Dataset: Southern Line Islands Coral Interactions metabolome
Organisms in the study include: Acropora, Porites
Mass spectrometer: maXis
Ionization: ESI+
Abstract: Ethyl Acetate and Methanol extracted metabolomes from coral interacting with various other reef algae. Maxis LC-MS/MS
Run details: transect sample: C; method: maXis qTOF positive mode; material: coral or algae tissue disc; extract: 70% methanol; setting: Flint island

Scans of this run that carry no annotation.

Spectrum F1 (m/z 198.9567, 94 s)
#m/z,Int.
156.9662,100
158.9736,60
122.9474,59
120.9527,57
174.9734,53
128.0228,36
133.1055,33
116.9286,32
140.8714,32
140.9624,31
142.9104,29
196.9568,28
110.9442,27
120.9243,27

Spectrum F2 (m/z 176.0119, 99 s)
#m/z,Int.
138.9528,100
156.9664,88
120.9463,84
140.9581,57
158.9595,38
133.9772,35
160.9311,34
92.9053,29
135.9472,29
139.9516,29
157.9605,29
150.9581,26
122.9484,25
148.9572,24

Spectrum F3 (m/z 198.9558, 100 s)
#m/z,Int.
138.9514,100
174.9740,68
156.9704,65
116.9327,42
98.9635,41
169.0761,37
170.0817,37
133.1008,37
157.9705,37
122.9506,36
176.9770,36
121.0972,32
175.9828,31
140.9574,30

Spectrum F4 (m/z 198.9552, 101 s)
#m/z,Int.
156.9640,100
138.9535,28
116.9347,25
150.9579,23
105.9491,22
116.9046,21
140.9571,19
122.9568,18
152.9501,18
174.9724,18
120.9503,17
110.0569,17
183.9091,17
157.9603,16

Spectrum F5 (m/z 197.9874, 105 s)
#m/z,Int.
156.9633,100
174.9772,68
106.9926,38
128.9523,31
175.9757,31
157.9656,28
159.9883,26
110.0070,25
129.1196,24
140.9470,24
109.9110,22
116.9758,22
107.9397,21
138.9617,21

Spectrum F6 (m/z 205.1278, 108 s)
#m/z,Int.
120.9548,100
143.9638,60
156.9754,55
142.9816,54
192.9575,53
174.9901,49
159.1131,48
134.9418,44
140.9185,44
185.9283,42
122.9858,40
136.9747,40
174.9623,40
192.8911,40

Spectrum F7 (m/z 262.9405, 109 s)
#m/z,Int.
198.9328,100
216.9343,49
182.9415,43
158.8898,41
180.9226,41
245.9323,41
178.9043,38
252.9610,38
184.9228,37
136.0724,35
196.0302,35
238.8979,35
218.9371,33
157.0960,32

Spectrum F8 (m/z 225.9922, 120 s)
#m/z,Int.
138.9641,100
201.9656,46
140.9586,45
182.9414,43
126.9932,42
102.9307,41
148.9447,41
100.9553,40
174.9834,40
97.9680,37
100.9173,37
110.9377,37
139.0065,37
170.0011,36

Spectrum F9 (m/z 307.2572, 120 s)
#m/z,Int.
248.9441,100
109.1027,58
270.8908,56
119.0882,53
139.0769,53
231.1146,47
264.8935,42
210.0642,40
206.8629,38
274.9153,37
228.8839,36
262.9470,36
232.8972,34
240.9264,34

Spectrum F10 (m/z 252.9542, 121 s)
#m/z,Int.
234.9473,100
216.9375,69
198.9320,44
117.9679,33
208.9319,27
235.9434,27
161.1708,26
165.9050,25
175.9192,25
199.9481,24
157.9728,23
184.9714,23
134.0714,21
140.9184,21

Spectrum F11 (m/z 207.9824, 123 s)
#m/z,Int.
156.9803,100
174.9834,73
126.0530,59
139.0018,46
116.9305,43
130.0121,43
174.9571,43
154.9852,42
122.9483,40
165.9718,27
166.9836,22

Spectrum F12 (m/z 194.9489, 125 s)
#m/z,Int.
138.9568,100
87.9394,60
156.9588,48
174.9734,41
180.0615,39
136.9491,38
155.8983,38
112.9847,36
134.9440,36
157.9603,34
121.9527,33
146.9716,33
154.9034,21
140.0644,17
